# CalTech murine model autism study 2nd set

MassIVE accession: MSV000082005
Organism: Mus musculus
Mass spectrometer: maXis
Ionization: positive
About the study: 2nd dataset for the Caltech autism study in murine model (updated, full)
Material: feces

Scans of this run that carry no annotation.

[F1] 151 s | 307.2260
[
{133.102, 81.74%}
{161.134, 56.99%}
{174.042, 51.63%}
{249.858, 52.70%}
{253.199, 63.47%}
{264.151, 52.70%}
{271.201, 78.52%}
{289.219, 79.59%}
{305.147, 54.85%}
{307.228, 100.00%}
]

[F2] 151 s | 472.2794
[
{136.079, 39.53%}
{153.053, 41.14%}
{159.092, 41.14%}
{255.100, 100.00%}
{256.103, 50.00%}
{368.186, 46.78%}
{453.223, 39.53%}
{469.228, 39.53%}
{470.200, 60.50%}
{472.278, 86.28%}
]

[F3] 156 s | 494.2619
[
{120.080, 61.38%}
{177.100, 32.81%}
{198.087, 27.56%}
{216.097, 11.51%}
{239.102, 10.37%}
{263.138, 14.06%}
{335.168, 14.06%}
{363.169, 22.16%}
{492.254, 11.51%}
{494.261, 100.00%}
]

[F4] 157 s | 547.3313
[
{133.088, 100.00%}
{147.116, 34.83%}
{173.129, 51.01%}
{175.118, 30.81%}
{177.106, 31.82%}
{278.091, 29.80%}
{316.123, 29.80%}
{440.195, 30.81%}
{526.986, 49.49%}
{545.207, 27.26%}
]

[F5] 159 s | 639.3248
[
{263.141, 51.95%}
{295.164, 26.81%}
{323.161, 28.44%}
{341.174, 27.61%}
{585.291, 33.42%}
{621.311, 96.68%}
{622.314, 29.00%}
{637.313, 28.44%}
{637.343, 31.76%}
{639.320, 100.00%}
]

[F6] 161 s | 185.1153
[
{115.980, 11.98%}
{125.988, 15.67%}
{141.954, 10.14%}
{142.055, 12.90%}
{142.953, 10.60%}
{161.970, 10.60%}
{162.124, 13.83%}
{163.115, 12.90%}
{181.948, 10.60%}
{185.115, 100.00%}
]

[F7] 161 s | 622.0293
[
{86.097, 8.97%}
{187.033, 6.44%}
{274.120, 6.55%}
{289.940, 5.75%}
{299.121, 6.55%}
{620.166, 6.67%}
{620.239, 6.09%}
{620.304, 6.09%}
{620.351, 6.67%}
{622.030, 100.00%}
]

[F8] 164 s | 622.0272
[
{136.075, 6.85%}
{164.072, 6.12%}
{188.071, 9.50%}
{205.096, 10.23%}
{273.125, 11.78%}
{306.146, 8.31%}
{369.106, 5.11%}
{606.258, 12.24%}
{620.243, 5.66%}
{622.030, 100.00%}
]

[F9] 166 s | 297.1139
[
{133.066, 35.33%}
{138.986, 18.35%}
{177.035, 28.44%}
{177.055, 45.87%}
{195.071, 20.64%}
{207.145, 19.73%}
{255.101, 31.20%}
{257.241, 19.73%}
{295.076, 18.35%}
{297.112, 100.00%}
]

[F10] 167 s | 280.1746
[
{113.058, 100.00%}
{114.065, 6.38%}
{167.141, 4.78%}
{182.045, 4.64%}
{229.082, 5.51%}
{257.166, 5.36%}
{259.024, 5.36%}
{263.149, 34.35%}
{269.108, 5.51%}
{280.173, 7.10%}
]

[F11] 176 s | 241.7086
[
{105.038, 58.50%}
{133.101, 62.26%}
{138.099, 62.26%}
{149.057, 69.82%}
{159.118, 100.00%}
{220.046, 67.92%}
{225.161, 62.26%}
{232.056, 75.49%}
{233.197, 94.34%}
{240.131, 75.49%}
]

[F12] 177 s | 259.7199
[
{81.074, 69.43%}
{157.064, 60.01%}
{161.138, 62.35%}
{195.107, 47.07%}
{196.174, 47.07%}
{212.174, 97.66%}
{214.182, 61.18%}
{219.169, 41.19%}
{229.206, 75.29%}
{242.212, 100.00%}
]

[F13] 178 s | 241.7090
[
{106.080, 68.41%}
{132.069, 56.15%}
{143.089, 56.15%}
{152.126, 56.15%}
{187.159, 52.64%}
{223.137, 64.89%}
{233.193, 100.00%}
{236.201, 57.91%}
{236.880, 77.20%}
{240.125, 70.17%}
]

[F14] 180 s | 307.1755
[
{113.060, 100.00%}
{168.992, 16.60%}
{252.076, 22.51%}
{283.091, 18.44%}
{286.203, 16.60%}
{289.262, 17.35%}
{294.771, 14.39%}
{305.137, 25.10%}
{305.195, 18.08%}
{307.177, 28.42%}
]

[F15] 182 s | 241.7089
[
{105.069, 70.17%}
{145.092, 79.10%}
{157.102, 64.16%}
{159.117, 71.63%}
{171.140, 71.63%}
{173.135, 65.67%}
{183.122, 58.20%}
{192.161, 73.14%}
{198.164, 100.00%}
{233.200, 64.16%}
]

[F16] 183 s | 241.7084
[
{81.070, 75.84%}
{117.079, 58.61%}
{145.102, 100.00%}
{148.074, 51.71%}
{152.128, 72.41%}
{153.134, 58.61%}
{154.090, 65.51%}
{159.115, 62.04%}
{222.098, 55.14%}
{223.033, 53.43%}
]

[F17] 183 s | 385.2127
[
{121.068, 9.41%}
{159.115, 9.00%}
{183.063, 8.59%}
{220.133, 58.89%}
{237.160, 43.77%}
{291.127, 9.00%}
{373.149, 10.63%}
{383.164, 11.86%}
{383.202, 10.22%}
{385.209, 100.00%}
]

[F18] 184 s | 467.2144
[
{156.076, 21.75%}
{231.092, 14.64%}
{245.096, 9.15%}
{299.229, 8.33%}
{395.273, 8.13%}
{405.692, 8.33%}
{430.313, 9.35%}
{464.272, 8.94%}
{465.300, 8.33%}
{467.211, 100.00%}
]

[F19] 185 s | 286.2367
[
{110.070, 15.54%}
{113.058, 19.42%}
{138.082, 18.44%}
{145.106, 16.50%}
{161.099, 15.54%}
{173.063, 14.56%}
{268.233, 50.49%}
{270.228, 15.05%}
{277.140, 15.54%}
{286.240, 100.00%}
]

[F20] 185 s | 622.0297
[
{110.071, 6.56%}
{190.980, 6.45%}
{245.935, 8.03%}
{309.955, 5.88%}
{477.991, 7.24%}
{540.010, 10.30%}
{584.245, 6.68%}
{619.309, 6.11%}
{620.284, 7.13%}
{622.030, 100.00%}
]

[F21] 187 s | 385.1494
[
{117.076, 7.20%}
{243.114, 6.62%}
{260.143, 10.12%}
{283.179, 6.81%}
{308.070, 6.81%}
{340.169, 11.09%}
{378.892, 7.20%}
{383.175, 11.87%}
{383.278, 10.12%}
{385.146, 100.00%}
]

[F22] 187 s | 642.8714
[
{136.074, 40.60%}
{183.150, 13.71%}
{212.103, 18.79%}
{306.149, 16.49%}
{314.133, 13.20%}
{408.226, 14.98%}
{607.252, 13.71%}
{640.292, 14.47%}
{640.864, 13.96%}
{642.874, 100.00%}
]

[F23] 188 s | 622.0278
[
{174.066, 4.97%}
{204.974, 5.87%}
{262.129, 5.19%}
{263.140, 5.08%}
{288.125, 5.19%}
{295.169, 5.53%}
{540.002, 11.51%}
{545.329, 5.19%}
{568.216, 6.32%}
{622.032, 100.00%}
]

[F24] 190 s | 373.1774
[
{136.061, 6.97%}
{137.059, 62.89%}
{191.071, 12.12%}
{200.069, 6.82%}
{219.067, 23.18%}
{327.124, 29.54%}
{328.124, 9.24%}
{337.085, 8.94%}
{355.118, 32.42%}
{373.181, 100.00%}
]

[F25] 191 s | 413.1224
[
{177.055, 8.97%}
{183.218, 7.07%}
{191.109, 8.45%}
{217.104, 7.59%}
{301.115, 6.38%}
{327.119, 8.11%}
{375.221, 7.59%}
{411.197, 13.62%}
{411.228, 7.59%}
{413.118, 100.00%}
]

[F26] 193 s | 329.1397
[
{86.103, 25.27%}
{109.102, 42.48%}
{163.073, 34.94%}
{175.072, 29.03%}
{209.081, 100.00%}
{237.042, 29.03%}
{271.061, 28.49%}
{287.132, 26.88%}
{311.125, 33.86%}
{329.143, 53.22%}
]

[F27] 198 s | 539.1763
[
{353.108, 34.18%}
{407.123, 50.00%}
{449.130, 29.86%}
{467.131, 32.74%}
{485.151, 50.73%}
{503.158, 100.00%}
{507.503, 36.69%}
{521.161, 44.24%}
{537.303, 37.06%}
{539.171, 63.67%}
]

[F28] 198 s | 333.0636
[
{110.076, 6.07%}
{121.065, 6.73%}
{171.115, 6.99%}
{249.091, 7.92%}
{277.083, 7.78%}
{295.099, 11.47%}
{313.107, 13.72%}
{315.232, 5.80%}
{331.210, 10.03%}
{333.065, 100.00%}
]

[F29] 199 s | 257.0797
[
{123.047, 24.80%}
{164.043, 18.99%}
{181.065, 17.05%}
{182.103, 12.40%}
{185.074, 16.66%}
{206.163, 15.50%}
{237.029, 13.56%}
{238.060, 12.79%}
{255.071, 14.73%}
{257.077, 100.00%}
]

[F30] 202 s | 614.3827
[
{392.293, 3.29%}
{410.303, 13.44%}
{428.317, 8.87%}
{499.390, 8.95%}
{516.417, 27.20%}
{517.405, 9.80%}
{534.425, 75.68%}
{535.427, 21.23%}
{536.433, 3.35%}
{614.383, 100.00%}
]

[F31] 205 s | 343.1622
[
{78.048, 5.57%}
{131.057, 5.06%}
{249.119, 6.24%}
{281.031, 5.73%}
{285.121, 5.23%}
{314.701, 6.41%}
{315.167, 5.90%}
{327.118, 9.44%}
{335.870, 6.58%}
{343.160, 100.00%}
]

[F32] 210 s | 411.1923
[
{84.081, 9.55%}
{145.029, 27.78%}
{147.043, 39.40%}
{177.054, 100.00%}
{193.106, 9.38%}
{235.143, 20.48%}
{265.152, 33.50%}
{266.162, 9.89%}
{409.266, 11.29%}
{411.195, 82.47%}
]

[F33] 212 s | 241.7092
[
{81.068, 36.79%}
{144.100, 36.79%}
{149.122, 45.29%}
{152.113, 43.41%}
{178.129, 33.96%}
{185.143, 46.22%}
{197.130, 56.59%}
{198.156, 58.50%}
{233.199, 100.00%}
{239.173, 49.05%}
]

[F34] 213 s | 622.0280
[
{89.077, 6.39%}
{166.089, 6.70%}
{187.107, 7.61%}
{215.138, 6.54%}
{291.175, 7.00%}
{536.443, 7.76%}
{539.991, 10.96%}
{606.524, 6.09%}
{620.309, 5.94%}
{622.032, 100.00%}
]

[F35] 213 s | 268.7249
[
{152.128, 5.28%}
{161.132, 7.00%}
{185.146, 7.18%}
{187.158, 12.65%}
{192.157, 6.11%}
{233.197, 22.08%}
{242.212, 100.00%}
{250.716, 28.25%}
{251.215, 11.22%}
{254.203, 5.76%}
]

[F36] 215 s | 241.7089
[
{95.086, 57.96%}
{105.071, 85.50%}
{119.086, 81.15%}
{145.101, 91.31%}
{162.145, 57.96%}
{185.128, 57.96%}
{211.148, 100.00%}
{233.195, 88.43%}
{240.115, 82.62%}
{240.178, 57.96%}
]

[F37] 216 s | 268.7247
[
{81.071, 13.43%}
{159.115, 14.62%}
{161.134, 19.40%}
{199.150, 15.22%}
{229.051, 11.94%}
{233.198, 54.35%}
{242.214, 100.00%}
{249.061, 12.54%}
{250.715, 20.00%}
{251.210, 12.54%}
]

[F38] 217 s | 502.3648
[
{126.020, 6.23%}
{159.118, 6.23%}
{161.131, 7.89%}
{186.133, 5.95%}
{432.682, 6.77%}
{484.353, 8.99%}
{490.244, 6.64%}
{500.236, 7.89%}
{500.352, 7.60%}
{502.364, 100.00%}
]

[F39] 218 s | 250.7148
[
{84.082, 19.78%}
{158.088, 20.90%}
{185.131, 19.78%}
{189.054, 20.90%}
{194.144, 28.81%}
{199.163, 35.60%}
{206.062, 20.90%}
{213.162, 52.54%}
{233.196, 58.74%}
{242.213, 100.00%}
]

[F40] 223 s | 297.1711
[
{83.086, 19.24%}
{110.060, 23.71%}
{147.114, 13.75%}
{149.065, 12.03%}
{164.069, 27.15%}
{229.795, 24.40%}
{253.123, 15.81%}
{277.216, 16.83%}
{285.156, 19.59%}
{297.169, 100.00%}
]

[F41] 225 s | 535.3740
[
{159.118, 16.43%}
{199.145, 20.53%}
{460.251, 15.54%}
{478.258, 45.36%}
{479.263, 34.11%}
{480.269, 16.43%}
{496.271, 14.82%}
{514.280, 15.89%}
{532.265, 20.90%}
{535.370, 100.00%}
]

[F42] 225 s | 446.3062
[
{86.100, 15.28%}
{102.057, 19.84%}
{151.057, 12.87%}
{173.135, 14.21%}
{261.216, 11.80%}
{333.207, 15.01%}
{411.220, 11.80%}
{444.224, 28.15%}
{444.299, 41.28%}
{446.312, 100.00%}
]

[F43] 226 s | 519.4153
[
{171.113, 2.30%}
{448.294, 2.81%}
{448.343, 35.74%}
{449.346, 7.57%}
{480.275, 6.05%}
{481.280, 3.69%}
{499.297, 2.20%}
{517.279, 2.62%}
{517.318, 2.33%}
{519.417, 100.00%}
]

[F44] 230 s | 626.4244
[
{185.125, 6.70%}
{356.223, 7.12%}
{544.402, 10.25%}
{545.423, 7.55%}
{609.412, 12.39%}
{623.038, 12.82%}
{623.287, 7.84%}
{624.301, 9.97%}
{624.347, 10.40%}
{626.429, 100.00%}
]

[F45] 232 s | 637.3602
[
{343.164, 17.54%}
{344.174, 43.33%}
{466.241, 34.03%}
{467.236, 45.87%}
{468.253, 43.77%}
{536.236, 20.30%}
{591.319, 100.00%}
{592.320, 17.97%}
{634.303, 14.38%}
{637.358, 94.09%}
]

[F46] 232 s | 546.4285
[
{214.085, 7.43%}
{464.346, 7.30%}
{526.998, 6.65%}
{543.266, 6.78%}
{543.322, 11.47%}
{543.349, 11.99%}
{544.272, 7.43%}
{544.406, 17.21%}
{544.784, 6.78%}
{546.425, 100.00%}
]

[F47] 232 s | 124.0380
[
{99.947, 10.67%}
{113.025, 14.60%}
{124.040, 100.00%}
]

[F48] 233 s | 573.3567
[
{439.365, 22.84%}
{440.373, 10.02%}
{457.380, 24.91%}
{458.384, 5.65%}
{475.390, 100.00%}
{476.391, 32.08%}
{477.395, 4.92%}
{493.396, 18.88%}
{494.401, 8.62%}
{573.364, 5.47%}
]

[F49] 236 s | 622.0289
[
{167.070, 9.69%}
{209.070, 7.51%}
{243.946, 8.70%}
{385.657, 7.71%}
{393.975, 9.88%}
{466.232, 9.88%}
{539.995, 7.71%}
{620.325, 10.28%}
{620.358, 14.62%}
{622.030, 100.00%}
]

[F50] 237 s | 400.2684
[
{111.117, 8.53%}
{135.116, 10.81%}
{161.134, 12.48%}
{195.802, 9.15%}
{323.181, 9.15%}
{391.692, 8.31%}
{397.244, 9.56%}
{398.160, 9.98%}
{398.253, 18.71%}
{400.266, 100.00%}
]

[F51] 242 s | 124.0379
[
{99.015, 15.15%}
{106.027, 20.20%}
{124.039, 100.00%}
]

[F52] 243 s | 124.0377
[
{78.023, 3.33%}
{80.049, 10.25%}
{124.040, 100.00%}
]

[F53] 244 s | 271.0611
[
{178.026, 10.11%}
{189.117, 12.29%}
{208.125, 9.01%}
{226.129, 10.38%}
{231.118, 14.76%}
{238.195, 12.57%}
{260.140, 17.21%}
{263.766, 10.66%}
{269.149, 12.84%}
{271.058, 100.00%}
]

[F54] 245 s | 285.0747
[
{76.038, 61.67%}
{153.012, 70.18%}
{184.055, 70.18%}
{193.119, 59.58%}
{207.041, 82.98%}
{207.089, 68.09%}
{209.010, 59.58%}
{223.100, 68.09%}
{223.125, 100.00%}
{272.129, 68.09%}
]

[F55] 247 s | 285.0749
[
{81.072, 14.07%}
{168.059, 9.77%}
{171.149, 10.92%}
{196.054, 16.96%}
{208.065, 14.37%}
{234.147, 8.62%}
{240.079, 8.91%}
{264.137, 9.77%}
{270.050, 10.63%}
{285.073, 100.00%}
]

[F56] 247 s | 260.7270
[
{112.077, 44.85%}
{154.939, 38.31%}
{175.147, 42.99%}
{181.168, 50.49%}
{186.105, 33.64%}
{206.168, 60.74%}
{234.201, 96.24%}
{243.221, 100.00%}
{251.715, 44.85%}
{255.225, 43.92%}
]

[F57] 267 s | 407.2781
[
{305.227, 35.57%}
{335.235, 33.84%}
{351.232, 68.75%}
{353.251, 65.09%}
{369.241, 63.13%}
{371.256, 79.20%}
{387.253, 91.99%}
{388.255, 47.29%}
{389.266, 100.00%}
{407.282, 52.93%}
]

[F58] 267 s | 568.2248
[
{393.209, 8.01%}
{411.222, 37.82%}
{412.221, 7.43%}
{429.232, 31.30%}
{447.239, 16.27%}
{509.190, 9.33%}
{527.200, 29.57%}
{528.191, 8.09%}
{545.209, 100.00%}
{546.215, 27.83%}
]

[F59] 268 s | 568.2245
[
{393.208, 26.95%}
{411.221, 48.58%}
{429.232, 44.97%}
{447.243, 44.29%}
{448.239, 18.35%}
{509.190, 15.04%}
{527.199, 81.49%}
{528.200, 34.89%}
{545.209, 100.00%}
{546.213, 24.46%}
]

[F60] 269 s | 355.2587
[
{119.086, 5.55%}
{131.086, 6.51%}
{133.104, 11.82%}
{145.101, 5.91%}
{213.167, 8.56%}
{247.170, 8.44%}
{301.214, 5.67%}
{353.151, 7.72%}
{353.239, 10.97%}
{355.262, 100.00%}
]

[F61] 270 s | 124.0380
[
{80.053, 9.55%}
{82.026, 6.11%}
{84.959, 6.11%}
{106.029, 4.58%}
{124.039, 100.00%}
]

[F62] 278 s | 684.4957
[
{206.118, 36.38%}
{341.136, 5.33%}
{622.851, 4.93%}
{641.280, 4.42%}
{648.466, 6.33%}
{664.264, 4.82%}
{666.476, 5.63%}
{667.482, 7.84%}
{682.490, 4.82%}
{684.497, 100.00%}
]

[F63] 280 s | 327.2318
[
{107.082, 93.87%}
{133.100, 93.87%}
{247.041, 100.00%}
{247.182, 69.42%}
{254.200, 77.55%}
{259.147, 73.48%}
{282.154, 65.29%}
{297.173, 79.61%}
{311.227, 77.55%}
{325.199, 83.68%}
]

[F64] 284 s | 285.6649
[
{137.056, 19.45%}
{206.115, 36.16%}
{215.121, 72.75%}
{224.125, 100.00%}
{233.130, 82.13%}
{242.136, 50.10%}
{260.143, 34.11%}
{272.156, 48.05%}
{274.155, 74.12%}
{283.161, 42.80%}
]

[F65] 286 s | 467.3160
[
{159.118, 18.47%}
{201.163, 24.37%}
{428.371, 19.85%}
{429.233, 18.27%}
{429.299, 30.44%}
{430.264, 23.77%}
{448.244, 22.99%}
{464.392, 26.12%}
{465.249, 26.32%}
{467.311, 100.00%}
]

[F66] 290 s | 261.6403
[
{184.093, 7.23%}
{191.084, 6.68%}
{191.112, 9.18%}
{214.107, 12.24%}
{222.102, 8.90%}
{223.118, 10.43%}
{232.122, 31.57%}
{241.100, 8.76%}
{241.129, 100.00%}
{250.132, 22.53%}
]

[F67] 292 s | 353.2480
[
{185.134, 14.12%}
{196.124, 13.75%}
{225.159, 16.03%}
{235.145, 12.60%}
{245.152, 24.80%}
{271.168, 29.59%}
{297.188, 28.44%}
{317.220, 13.35%}
{333.209, 14.12%}
{353.245, 100.00%}
]

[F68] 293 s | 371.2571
[
{109.064, 13.20%}
{159.116, 21.77%}
{193.123, 13.20%}
{225.162, 13.20%}
{229.156, 15.73%}
{243.171, 16.43%}
{341.132, 12.96%}
{353.243, 32.40%}
{355.266, 19.21%}
{371.254, 100.00%}
]

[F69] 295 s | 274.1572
[
{215.118, 26.64%}
{224.125, 100.00%}
{232.125, 28.64%}
{233.134, 86.43%}
{235.116, 27.12%}
{245.131, 28.64%}
{254.136, 25.63%}
{263.149, 95.46%}
{272.158, 75.88%}
{274.160, 38.70%}
]

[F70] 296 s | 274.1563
[
{189.056, 27.91%}
{206.113, 21.40%}
{215.121, 26.51%}
{224.126, 100.00%}
{233.128, 29.76%}
{236.133, 20.00%}
{237.166, 16.75%}
{260.146, 26.51%}
{263.153, 53.03%}
{272.155, 54.39%}
]

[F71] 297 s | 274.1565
[
{154.989, 64.26%}
{199.096, 18.14%}
{206.118, 20.20%}
{207.117, 17.61%}
{215.125, 25.90%}
{233.130, 100.00%}
{239.180, 19.17%}
{242.134, 30.57%}
{263.150, 33.15%}
{269.109, 23.32%}
]

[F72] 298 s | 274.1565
[
{131.972, 28.27%}
{173.135, 23.36%}
{176.077, 20.10%}
{206.110, 20.10%}
{215.124, 29.88%}
{224.082, 22.28%}
{224.122, 90.77%}
{233.131, 59.23%}
{263.150, 50.54%}
{272.156, 100.00%}
]

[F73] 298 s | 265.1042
[
{113.965, 7.98%}
{185.160, 7.23%}
{215.124, 13.35%}
{217.168, 7.23%}
{224.124, 17.44%}
{233.130, 17.07%}
{260.144, 12.99%}
{260.894, 9.09%}
{262.746, 6.68%}
{265.104, 100.00%}
]

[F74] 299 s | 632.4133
[
{355.264, 30.83%}
{391.220, 8.64%}
{391.289, 21.22%}
{393.205, 8.45%}
{411.207, 9.82%}
{447.237, 38.50%}
{465.249, 20.63%}
{614.918, 14.15%}
{623.902, 10.41%}
{632.413, 100.00%}
]

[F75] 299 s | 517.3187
[
{147.118, 18.99%}
{173.134, 30.05%}
{187.148, 25.73%}
{221.148, 22.12%}
{453.299, 31.98%}
{464.285, 24.52%}
{499.303, 100.00%}
{500.313, 37.74%}
{514.300, 19.23%}
{517.315, 20.91%}
]

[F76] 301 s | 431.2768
[
{134.020, 6.68%}
{187.148, 6.98%}
{345.136, 7.57%}
{356.262, 6.98%}
{373.277, 6.98%}
{395.282, 8.16%}
{420.342, 7.42%}
{429.236, 7.71%}
{429.698, 8.01%}
{431.280, 100.00%}
]

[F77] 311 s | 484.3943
[
{448.372, 83.89%}
{448.878, 47.73%}
{456.377, 26.59%}
{457.379, 100.00%}
{457.883, 61.28%}
{465.377, 26.95%}
{466.382, 69.09%}
{466.882, 40.50%}
{475.891, 27.12%}
{484.394, 54.05%}
]

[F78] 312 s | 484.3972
[
{147.118, 41.63%}
{173.129, 52.05%}
{446.307, 52.93%}
{448.368, 45.70%}
{457.866, 42.99%}
{464.318, 53.42%}
{465.374, 47.97%}
{466.376, 66.06%}
{475.382, 69.68%}
{484.393, 100.00%}
]

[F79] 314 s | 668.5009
[
{206.118, 27.61%}
{207.118, 8.06%}
{229.113, 5.14%}
{471.353, 5.14%}
{622.031, 8.26%}
{632.484, 5.34%}
{651.487, 6.25%}
{666.391, 5.14%}
{666.447, 8.17%}
{668.497, 100.00%}
]

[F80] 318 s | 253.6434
[
{119.088, 44.43%}
{147.110, 27.78%}
{190.097, 37.96%}
{191.995, 30.57%}
{213.166, 29.64%}
{215.122, 83.35%}
{226.116, 29.64%}
{235.082, 33.33%}
{242.135, 100.00%}
{244.115, 34.25%}
]

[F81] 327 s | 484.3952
[
{233.195, 40.33%}
{439.371, 100.00%}
{439.873, 50.93%}
{448.376, 94.92%}
{448.871, 36.18%}
{457.380, 64.06%}
{466.384, 55.32%}
{475.392, 88.23%}
{475.894, 71.19%}
{484.395, 83.40%}
]

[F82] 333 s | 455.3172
[
{81.070, 23.02%}
{133.105, 28.71%}
{357.275, 80.96%}
{394.259, 28.22%}
{419.846, 24.01%}
{428.340, 22.52%}
{428.850, 35.64%}
{431.241, 25.73%}
{449.255, 100.00%}
{455.323, 29.96%}
]

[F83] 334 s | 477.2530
[
{201.166, 5.43%}
{413.236, 10.44%}
{431.243, 19.41%}
{439.332, 6.25%}
{449.258, 100.00%}
{450.260, 29.86%}
{451.264, 9.05%}
{467.262, 5.59%}
{475.343, 8.64%}
{477.255, 14.97%}
]

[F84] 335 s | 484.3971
[
{428.297, 17.18%}
{439.370, 34.67%}
{448.376, 15.65%}
{448.871, 16.80%}
{457.379, 25.88%}
{466.384, 19.17%}
{466.885, 23.28%}
{475.389, 41.31%}
{475.891, 16.49%}
{484.398, 100.00%}
]

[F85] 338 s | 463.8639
[
{253.194, 27.12%}
{271.206, 76.83%}
{289.214, 30.72%}
{418.835, 30.08%}
{426.840, 30.39%}
{427.839, 81.07%}
{428.343, 100.00%}
{436.846, 46.42%}
{437.348, 42.17%}
{461.404, 29.42%}
]

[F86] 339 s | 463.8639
[
{271.209, 44.04%}
{289.217, 69.53%}
{412.323, 32.91%}
{418.836, 59.67%}
{419.337, 48.14%}
{427.840, 60.89%}
{428.345, 51.42%}
{436.845, 100.00%}
{437.352, 57.62%}
{461.408, 81.49%}
]

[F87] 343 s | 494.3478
[
{123.044, 35.42%}
{157.099, 28.56%}
{158.119, 24.00%}
{177.173, 25.71%}
{216.143, 24.57%}
{333.233, 31.42%}
{474.330, 25.71%}
{491.365, 31.42%}
{492.364, 26.29%}
{494.345, 100.00%}
]

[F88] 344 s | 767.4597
[
{141.019, 33.79%}
{189.165, 17.19%}
{423.362, 65.19%}
{424.365, 18.23%}
{441.373, 100.00%}
{442.379, 20.00%}
{599.396, 29.17%}
{617.398, 13.48%}
{635.405, 21.92%}
{767.462, 16.89%}
]

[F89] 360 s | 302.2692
[
{95.088, 6.92%}
{102.054, 12.61%}
{116.070, 16.92%}
{116.971, 5.23%}
{117.075, 6.77%}
{205.094, 4.92%}
{224.235, 8.92%}
{256.260, 8.15%}
{259.139, 5.23%}
{302.266, 100.00%}
]

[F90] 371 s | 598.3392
[
{162.055, 57.32%}
{190.050, 27.29%}
{208.060, 100.00%}
{209.063, 11.99%}
{337.253, 9.24%}
{355.261, 32.52%}
{356.267, 8.04%}
{373.277, 5.85%}
{562.329, 6.56%}
{577.348, 7.40%}
]

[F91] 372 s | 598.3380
[
{162.055, 50.98%}
{163.059, 5.34%}
{190.051, 18.25%}
{208.060, 100.00%}
{209.065, 13.35%}
{337.248, 5.34%}
{355.260, 16.39%}
{575.323, 7.12%}
{577.343, 10.75%}
{598.338, 6.53%}
]

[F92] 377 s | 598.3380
[
{162.055, 57.62%}
{190.050, 19.56%}
{208.060, 100.00%}
{209.064, 9.60%}
{355.262, 22.14%}
{462.262, 3.92%}
{562.306, 6.24%}
{575.335, 4.76%}
{577.311, 5.68%}
{580.323, 3.99%}
]

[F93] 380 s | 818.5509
[
{206.118, 3.14%}
{285.243, 43.75%}
{286.250, 4.22%}
{365.203, 2.96%}
{408.254, 8.21%}
{426.262, 100.00%}
{427.266, 19.97%}
{615.376, 3.50%}
{799.556, 3.20%}
{816.528, 4.65%}
]

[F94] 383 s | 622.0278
[
{285.949, 9.06%}
{287.945, 6.70%}
{299.255, 8.87%}
{331.949, 16.13%}
{377.229, 9.24%}
{407.280, 7.97%}
{539.975, 8.15%}
{619.467, 7.61%}
{620.303, 9.42%}
{622.028, 100.00%}
]

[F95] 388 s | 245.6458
[
{117.063, 55.57%}
{147.115, 66.65%}
{175.099, 44.43%}
{177.088, 39.99%}
{197.097, 34.45%}
{204.112, 32.23%}
{213.090, 36.67%}
{216.130, 100.00%}
{224.124, 37.77%}
{237.131, 37.77%}
]

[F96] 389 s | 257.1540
[
{108.085, 16.42%}
{177.086, 33.59%}
{178.098, 24.24%}
{207.127, 17.42%}
{225.134, 45.46%}
{234.137, 100.00%}
{237.143, 12.12%}
{243.127, 17.93%}
{246.146, 22.22%}
{255.151, 12.12%}
]

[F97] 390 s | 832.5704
[
{268.266, 3.87%}
{299.259, 93.55%}
{300.260, 17.07%}
{301.270, 5.65%}
{303.121, 5.31%}
{437.195, 100.00%}
{438.199, 34.13%}
{440.278, 82.18%}
{441.280, 10.82%}
{443.319, 4.07%}
]

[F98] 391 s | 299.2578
[
{122.053, 23.80%}
{149.128, 34.69%}
{179.100, 26.54%}
{241.198, 21.09%}
{245.071, 20.41%}
{247.146, 23.80%}
{251.044, 26.54%}
{252.268, 40.82%}
{282.283, 24.49%}
{299.256, 100.00%}
]

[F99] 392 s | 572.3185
[
{122.058, 16.93%}
{140.072, 26.42%}
{158.083, 45.58%}
{176.090, 18.82%}
{299.256, 100.00%}
{518.288, 62.50%}
{536.295, 26.73%}
{569.278, 67.24%}
{570.277, 34.96%}
{572.323, 93.51%}
]

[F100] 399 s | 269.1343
[
{95.088, 45.19%}
{133.068, 43.56%}
{145.108, 62.93%}
{155.196, 43.56%}
{190.966, 41.93%}
{190.992, 45.19%}
{213.965, 100.00%}
{217.073, 50.00%}
{223.167, 41.93%}
{248.107, 58.07%}
]

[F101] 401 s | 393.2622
[
{109.103, 3.81%}
{169.134, 3.25%}
{224.032, 3.58%}
{247.076, 3.25%}
{253.198, 3.92%}
{330.210, 3.25%}
{377.331, 3.58%}
{387.717, 3.58%}
{391.249, 16.58%}
{393.261, 100.00%}
]

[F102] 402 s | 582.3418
[
{146.060, 41.97%}
{147.064, 11.94%}
{174.054, 20.98%}
{192.065, 100.00%}
{193.067, 12.39%}
{197.131, 5.25%}
{355.217, 7.37%}
{355.262, 56.35%}
{356.262, 16.86%}
{546.317, 5.91%}
]

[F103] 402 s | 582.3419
[
{146.060, 31.98%}
{174.055, 15.87%}
{192.065, 100.00%}
{193.066, 10.68%}
{355.262, 27.86%}
{356.267, 8.70%}
{497.305, 3.68%}
{546.337, 3.86%}
{561.310, 3.95%}
{582.346, 3.54%}
]

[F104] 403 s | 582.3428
[
{146.060, 31.01%}
{174.052, 9.55%}
{192.065, 100.00%}
{193.065, 6.38%}
{355.261, 33.54%}
{356.268, 5.26%}
{515.305, 3.88%}
{533.321, 6.34%}
{561.307, 8.73%}
{564.330, 5.82%}
]

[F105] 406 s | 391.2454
[
{105.030, 3.42%}
{141.079, 4.68%}
{193.088, 4.79%}
{279.158, 3.65%}
{296.113, 3.88%}
{353.203, 4.10%}
{371.241, 3.88%}
{389.247, 5.93%}
{389.312, 3.53%}
{391.251, 100.00%}
]

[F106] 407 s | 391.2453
[
{156.906, 3.40%}
{181.113, 2.44%}
{194.153, 2.44%}
{311.225, 2.62%}
{328.213, 2.70%}
{372.000, 3.05%}
{372.684, 3.23%}
{382.693, 3.14%}
{389.250, 2.62%}
{391.244, 100.00%}
]

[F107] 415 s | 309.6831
[
{121.102, 24.08%}
{170.076, 20.43%}
{185.083, 19.70%}
{238.121, 23.35%}
{257.146, 42.70%}
{259.160, 22.63%}
{296.177, 23.35%}
{296.674, 19.35%}
{298.179, 100.00%}
{298.674, 35.03%}
]

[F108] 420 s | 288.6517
[
{79.051, 44.60%}
{83.088, 43.24%}
{113.062, 48.66%}
{169.052, 63.53%}
{184.052, 44.60%}
{240.100, 100.00%}
{256.018, 74.32%}
{266.172, 43.24%}
{286.714, 45.95%}
{287.130, 77.05%}
]

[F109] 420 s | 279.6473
[
{104.109, 43.29%}
{118.919, 18.29%}
{125.000, 30.98%}
{162.945, 19.78%}
{167.044, 21.64%}
{172.952, 18.65%}
{184.074, 100.00%}
{216.976, 37.70%}
{240.103, 23.88%}
{250.109, 19.03%}
]

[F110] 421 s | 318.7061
[
{159.119, 12.45%}
{248.164, 9.70%}
{257.169, 13.56%}
{266.169, 7.90%}
{295.692, 14.94%}
{304.693, 20.69%}
{307.200, 100.00%}
{307.699, 34.50%}
{308.199, 8.24%}
{316.205, 24.46%}
]

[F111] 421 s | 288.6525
[
{86.095, 56.79%}
{136.932, 72.85%}
{154.944, 100.00%}
{184.071, 65.43%}
{190.956, 45.68%}
{226.963, 45.68%}
{240.099, 83.94%}
{244.028, 50.63%}
{256.001, 46.92%}
{256.126, 95.07%}
]

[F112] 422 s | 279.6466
[
{95.085, 53.41%}
{104.108, 78.42%}
{112.990, 50.00%}
{134.992, 45.47%}
{149.013, 59.08%}
{184.074, 100.00%}
{194.206, 50.00%}
{198.959, 39.77%}
{246.154, 42.06%}
{247.148, 50.00%}
]

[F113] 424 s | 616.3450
[
{140.069, 43.07%}
{171.007, 9.31%}
{243.023, 12.59%}
{286.066, 75.20%}
{313.272, 12.95%}
{553.772, 8.58%}
{577.337, 9.12%}
{614.310, 10.58%}
{614.357, 12.59%}
{616.350, 100.00%}
]

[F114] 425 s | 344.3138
[
{146.112, 12.66%}
{282.277, 37.55%}
{283.050, 13.09%}
{284.295, 32.50%}
{285.298, 19.84%}
{300.293, 40.50%}
{324.141, 36.28%}
{334.703, 14.34%}
{342.224, 15.19%}
{344.316, 100.00%}
]

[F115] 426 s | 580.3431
[
{76.024, 13.75%}
{83.087, 11.31%}
{121.105, 19.74%}
{144.014, 11.31%}
{162.020, 21.51%}
{179.047, 39.26%}
{308.091, 27.93%}
{348.276, 13.09%}
{451.306, 19.74%}
{580.337, 100.00%}
]

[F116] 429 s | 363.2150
[
{81.069, 8.97%}
{137.047, 4.83%}
{186.052, 6.21%}
{214.034, 4.83%}
{226.146, 5.34%}
{252.063, 4.83%}
{327.295, 6.03%}
{328.747, 6.55%}
{361.244, 5.52%}
{363.215, 100.00%}
]

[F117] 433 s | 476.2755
[
{228.979, 7.40%}
{313.274, 22.74%}
{415.223, 7.53%}
{433.234, 63.62%}
{434.235, 7.53%}
{449.196, 9.50%}
{467.205, 10.73%}
{473.268, 12.33%}
{473.767, 21.51%}
{476.278, 100.00%}
]

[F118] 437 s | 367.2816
[
{86.096, 6.48%}
{131.085, 12.38%}
{133.965, 6.88%}
{155.002, 6.88%}
{314.159, 6.68%}
{327.146, 8.84%}
{336.131, 6.68%}
{356.144, 6.68%}
{365.314, 6.09%}
{367.282, 100.00%}
]
